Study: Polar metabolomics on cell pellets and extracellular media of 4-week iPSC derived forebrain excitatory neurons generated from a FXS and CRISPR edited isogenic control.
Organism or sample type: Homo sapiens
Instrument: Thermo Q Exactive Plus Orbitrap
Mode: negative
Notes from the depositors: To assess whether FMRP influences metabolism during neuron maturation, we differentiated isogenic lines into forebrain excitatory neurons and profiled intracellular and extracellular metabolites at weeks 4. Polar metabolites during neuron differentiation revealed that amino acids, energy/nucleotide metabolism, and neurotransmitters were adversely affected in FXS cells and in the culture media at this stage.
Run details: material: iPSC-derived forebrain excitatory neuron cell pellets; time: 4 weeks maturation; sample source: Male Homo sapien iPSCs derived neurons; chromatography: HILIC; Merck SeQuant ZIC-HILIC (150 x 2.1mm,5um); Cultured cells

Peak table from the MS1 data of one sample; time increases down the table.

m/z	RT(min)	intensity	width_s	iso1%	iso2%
267.100	13.89	1.6e5	6	-	-
158.054	13.89	1.4e5	12	-	-
220.084	13.89	1.4e5	7	-	-
269.116	13.89	1.3e5	6	-	-
215.057	13.89	1.3e5	29	-	-
227.069	13.89	1.2e5	13	-	-
252.100	13.89	1.2e5	26	-	-
231.089	13.89	1.2e5	6	-	-
181.051	13.89	1.1e5	16	-	-
121.003	13.89	1.1e5	13	-	-
273.111	13.89	1.1e5	7	-	-
254.105	13.89	1.0e5	5	-	-
94.003	13.91	4.4e5	6	-	-
119.035	13.91	1.5e5	17	-	-
174.030	13.91	9.7e4	10	-	-
136.949	13.93	9.5e4	35	-	-
109.003	14.01	1.3e5	16	-	-
117.020	14.03	3.8e5	9	-	-
258.100	14.03	1.2e5	19	-	-
74.992	14.05	2.2e5	283	-	-
174.954	14.08	1.1e5	89	-	-
223.074	14.13	1.3e5	13	-	-
138.019	14.13	1.1e5	122	-	-
234.100	14.13	1.1e5	9	-	-
123.066	14.13	9.8e4	35	-	-
117.020	14.15	3.9e5	9	-	-
225.089	14.18	3.3e5	13	-	-
143.035	14.18	2.5e5	20	-	-
134.046	14.18	2.4e5	12	-	-
197.083	14.18	1.4e5	20	-	-
187.073	14.18	1.4e5	13	-	-
220.084	14.18	1.4e5	13	-	-
119.035	14.18	1.4e5	7	-	-
186.041	14.18	1.2e5	19	-	-
139.014	14.18	1.2e5	28	-	-
227.105	14.18	1.2e5	13	-	-
174.030	14.18	1.1e5	7	-	-
112.003	14.18	1.1e5	13	-	-
145.040	14.18	1.1e5	20	-	-
151.070	14.18	1.1e5	30	-	-
221.068	14.18	1.0e5	20	-	-
121.003	14.18	1.0e5	10	-	-
197.058	14.18	1.0e5	13	-	-
238.073	14.18	9.9e4	10	-	-
93.027	14.18	9.8e4	7	-	-
231.100	14.18	9.7e4	16	-	-
249.090	14.18	9.7e4	9	-	-
160.070	14.18	9.6e4	19	-	-
131.043	14.20	9.7e4	12	-	-
117.019	14.34	4.9e5	6	-	-
232.084	14.34	2.4e5	4	-	-
226.073	14.34	2.4e5	6	-	-
76.987	14.34	1.7e5	4	-	-
121.003	14.34	1.4e5	4	-	-
164.057	14.34	1.4e5	9	-	-
109.003	14.34	1.2e5	13	-	-
176.065	14.34	1.1e5	28	-	-
119.035	14.34	1.0e5	7	-	-
201.089	14.34	1.0e5	32	-	-
124.014	14.34	9.7e4	16	-	-
117.020	14.51	3.0e5	12	-	-
76.987	14.51	1.1e5	6	-	-
187.073	14.51	1.0e5	15	-	-
176.941	14.54	1.2e5	116	-	-
117.020	14.88	4.0e5	22	-	-
209.068	14.88	9.7e4	12	-	-
117.019	14.93	4.1e5	4	-	-
270.100	14.93	9.8e4	3	-	-
129.029	14.95	1.2e5	12	-	-
181.051	14.97	1.0e5	19	-	-
117.020	15.07	3.5e5	10	-	-
212.057	15.07	2.0e5	32	-	-
143.035	15.07	1.7e5	19	-	-
194.057	15.07	1.4e5	32	-	-
174.030	15.07	1.2e5	29	-	-
252.100	15.07	1.2e5	12	-	-
251.105	15.07	1.1e5	23	-	-
145.040	15.07	1.0e5	25	-	-
119.035	15.07	9.6e4	6	-	-
230.068	15.14	2.4e5	3	-	-
256.084	15.14	1.4e5	10	-	-
122.043	15.14	1.2e5	25	-	-
201.041	15.14	1.1e5	16	-	-
237.089	15.19	1.7e5	10	6	-
246.100	15.19	1.7e5	10	-	-
187.073	15.19	1.3e5	17	-	-
221.068	15.19	1.2e5	10	-	-
159.030	15.22	3.2e5	29	-	-
118.004	15.22	2.9e5	17	-	-
141.030	15.22	2.1e5	30	-	-
168.041	15.22	1.9e5	33	-	-
220.084	15.22	1.8e5	7	-	-
206.068	15.22	1.7e5	19	-	-
72.992	15.22	1.7e5	19	-	-
129.030	15.22	1.6e5	13	-	-
282.111	15.22	1.5e5	7	-	-
174.041	15.22	1.5e5	29	-	-
215.068	15.22	1.4e5	30	-	-
186.067	15.22	1.4e5	29	-	-
267.100	15.22	1.4e5	10	8	-
207.052	15.22	1.2e5	19	-	-
229.073	15.22	1.2e5	10	-	-
204.052	15.22	1.2e5	17	-	-
231.100	15.22	1.2e5	10	-	-
165.030	15.22	1.1e5	16	-	-
139.061	15.22	1.1e5	30	-	-
227.069	15.22	1.3e5	13	-	-
231.089	15.22	1.2e5	22	-	-
258.100	15.22	1.1e5	10	-	-
166.061	15.24	7.0e5	29	-	-
152.046	15.24	7.0e5	29	-	-
96.008	15.24	6.2e5	17	-	-
140.046	15.24	6.2e5	17	-	-
117.020	15.24	6.0e5	7	-	-
138.030	15.24	5.7e5	28	-	-
191.057	15.24	5.4e5	29	-	-
147.030	15.24	4.3e5	29	-	-
176.046	15.24	4.3e5	29	-	-
132.019	15.24	4.1e5	28	-	-
203.057	15.24	3.3e5	29	-	-
115.014	15.24	3.1e5	13	-	-
217.073	15.24	2.9e5	26	-	-
143.036	15.24	2.8e5	12	-	-
185.046	15.24	2.6e5	26	-	-
219.088	15.24	2.3e5	29	-	-
141.066	15.24	2.2e5	28	-	-
149.054	15.24	2.1e5	29	-	-
192.077	15.24	2.0e5	30	-	-
119.035	15.24	2.0e5	9	-	-
170.046	15.24	1.9e5	19	-	-
146.046	15.24	1.9e5	29	-	-
126.019	15.24	1.7e5	39	-	-
163.051	15.24	1.7e5	32	-	-
158.054	15.24	1.6e5	17	-	-
217.084	15.24	1.6e5	19	-	-
156.041	15.24	1.5e5	20	-	-
132.031	15.24	1.5e5	16	-	-
269.116	15.24	1.4e5	10	5	-
164.057	15.24	1.4e5	32	-	-
209.068	15.24	1.3e5	16	-	-
101.034	15.24	1.2e5	30	-	-
160.070	15.24	1.2e5	26	-	-
140.965	15.24	1.2e5	128	-	-
96.019	15.24	1.2e5	10	-	-
175.025	15.24	1.1e5	16	-	-
190.081	15.24	1.0e5	30	-	-
195.052	15.24	1.0e5	20	-	-
131.043	15.24	9.8e4	9	-	-
135.030	15.26	5.1e5	29	-	-
98.035	15.26	4.5e5	17	-	-
127.050	15.26	4.4e5	29	-	-
137.046	15.26	3.9e5	17	-	-
76.003	15.26	3.9e5	14	-	-
104.024	15.26	3.7e5	16	-	-
153.030	15.26	3.1e5	17	-	-
84.019	15.26	3.1e5	16	-	-
76.987	15.26	3.0e5	13	-	-
109.003	15.26	2.9e5	13	-	-
241.084	15.26	2.9e5	10	-	-
79.029	15.26	2.8e5	17	-	-
255.100	15.26	2.7e5	10	-	-
100.003	15.26	2.6e5	39	-	-
226.073	15.26	2.5e5	12	-	-
182.056	15.26	2.4e5	17	-	-
229.084	15.26	2.4e5	10	-	-
243.100	15.26	2.3e5	10	-	-
207.088	15.26	2.3e5	17	-	-
244.084	15.26	2.3e5	10	-	-
134.046	15.26	2.2e5	100	-	-
168.077	15.26	1.9e5	20	-	-
178.073	15.26	1.8e5	17	-	-
240.089	15.26	1.8e5	10	-	-
124.014	15.26	1.7e5	19	-	-
253.085	15.26	1.7e5	10	-	-
164.065	15.26	1.5e5	29	-	-
259.095	15.26	1.5e5	10	-	-
149.082	15.26	1.5e5	29	-	-
176.065	15.26	1.5e5	23	-	-
112.003	15.26	1.5e5	17	-	-
167.045	15.26	1.4e5	38	-	-
224.094	15.26	1.4e5	10	-	-
216.052	15.26	1.4e5	12	-	-
257.116	15.26	1.3e5	16	-	-
92.013	15.26	1.3e5	30	-	-
234.100	15.26	1.3e5	10	-	-
273.111	15.26	1.3e5	7	-	-
186.041	15.26	1.3e5	12	-	-
73.016	15.26	1.3e5	29	-	-
85.039	15.26	1.2e5	17	-	-
328.925	15.26	1.2e5	104	-	-
268.096	15.26	1.2e5	9	-	-
143.045	15.26	1.2e5	16	-	-
227.105	15.26	1.2e5	17	-	-
192.089	15.26	1.2e5	9	-	-
163.025	15.26	1.1e5	10	-	-
222.078	15.26	1.1e5	9	-	-
406.903	15.26	1.1e5	99	-	-
248.079	15.26	1.1e5	11	-	-
192.041	15.26	1.1e5	16	-	-
151.070	15.26	1.1e5	16	-	-
